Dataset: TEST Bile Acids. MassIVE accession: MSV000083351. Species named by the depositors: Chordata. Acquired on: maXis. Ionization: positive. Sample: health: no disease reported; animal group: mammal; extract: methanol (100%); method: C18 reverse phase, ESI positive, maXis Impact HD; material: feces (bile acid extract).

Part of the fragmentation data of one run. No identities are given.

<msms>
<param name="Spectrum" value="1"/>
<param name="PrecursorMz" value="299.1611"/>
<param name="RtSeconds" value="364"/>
<mz>120.051 156.138 158.192 173.988 186.219 299.158</mz>
<height>17 17 17 17 26 100</height>
</msms>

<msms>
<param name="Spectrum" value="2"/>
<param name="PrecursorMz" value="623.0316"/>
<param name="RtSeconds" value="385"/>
<mz>289.943 329.956 331.952 351.959 352.943 353.956 393.969 413.977 415.972 455.987 457.982 475.994 477.990 478.987 540.006 541.007 558.018 623.032</mz>
<height>6 5 12 7 4 6 21 12 13 17 6 23 38 5 96 12 33 100</height>
</msms>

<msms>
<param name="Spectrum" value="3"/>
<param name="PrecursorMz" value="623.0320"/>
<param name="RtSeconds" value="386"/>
<mz>269.937 287.945 289.943 331.955 333.948 351.962 373.964 393.971 413.975 415.971 455.987 457.984 475.995 477.989 540.006 541.007 558.016 623.032</mz>
<height>4 5 5 10 5 8 5 21 13 11 22 7 20 39 100 12 32 96</height>
</msms>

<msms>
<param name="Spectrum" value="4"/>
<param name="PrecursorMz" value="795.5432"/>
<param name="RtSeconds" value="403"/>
<mz>106.088 178.054 184.074 199.022 237.087 294.799 531.977 539.994 564.266 592.368 709.954 711.924 729.918 795.544</mz>
<height>2 2 8 2 2 2 3 2 2 2 3 4 6 100</height>
</msms>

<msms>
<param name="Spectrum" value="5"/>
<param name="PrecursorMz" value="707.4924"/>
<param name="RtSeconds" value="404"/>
<mz>156.069 184.074 288.014 707.491</mz>
<height>1 1 1 100</height>
</msms>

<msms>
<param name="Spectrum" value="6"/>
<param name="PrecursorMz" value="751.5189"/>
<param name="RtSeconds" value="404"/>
<mz>159.073 184.076 548.330 695.482 751.516</mz>
<height>1 3 1 1 100</height>
</msms>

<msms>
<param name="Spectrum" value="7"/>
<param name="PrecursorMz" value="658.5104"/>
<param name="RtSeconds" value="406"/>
<mz>117.089 133.086 177.111 178.119 184.066 221.138 239.153 265.161 327.200 371.221 372.219 415.253 449.035 459.277 460.283 470.286 641.480 658.508</mz>
<height>6 100 97 10 6 18 11 7 7 9 8 7 6 44 24 10 9 19</height>
</msms>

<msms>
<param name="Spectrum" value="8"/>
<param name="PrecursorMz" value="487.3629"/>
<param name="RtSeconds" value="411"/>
<mz>107.088 121.103 159.115 161.131 163.148 187.146 189.164 191.184 197.134 201.163 223.144 257.155 263.045 269.158 319.105 375.171 455.350 487.359</mz>
<height>5 6 5 6 6 5 15 9 4 5 8 11 11 9 12 18 4 100</height>
</msms>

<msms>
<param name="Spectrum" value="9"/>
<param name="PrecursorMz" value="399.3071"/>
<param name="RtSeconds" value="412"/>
<mz>109.098 123.119 131.974 133.972 155.037 159.120 161.130 164.998 247.940 271.938 311.292 326.987 337.202 340.201 358.161 359.161 393.969 399.307</mz>
<height>5 5 4 16 4 4 8 4 5 5 16 4 4 10 18 4 6 100</height>
</msms>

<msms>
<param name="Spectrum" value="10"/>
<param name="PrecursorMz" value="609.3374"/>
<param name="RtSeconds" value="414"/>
<mz>177.119 607.331 607.417 609.337</mz>
<height>4 5 4 100</height>
</msms>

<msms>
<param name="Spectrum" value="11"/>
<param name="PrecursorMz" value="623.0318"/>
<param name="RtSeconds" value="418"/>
<mz>289.944 291.939 331.952 351.960 373.965 393.970 413.978 415.973 455.988 457.983 475.995 477.989 540.006 541.008 558.016 623.032</mz>
<height>5 4 10 6 5 20 11 11 16 5 20 39 94 10 29 100</height>
</msms>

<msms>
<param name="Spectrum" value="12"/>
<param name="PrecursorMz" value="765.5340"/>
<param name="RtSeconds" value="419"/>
<mz>133.083 184.074 186.075 221.140 341.021 517.313 634.040 695.983 765.533</mz>
<height>4 17 3 3 3 3 3 4 100</height>
</msms>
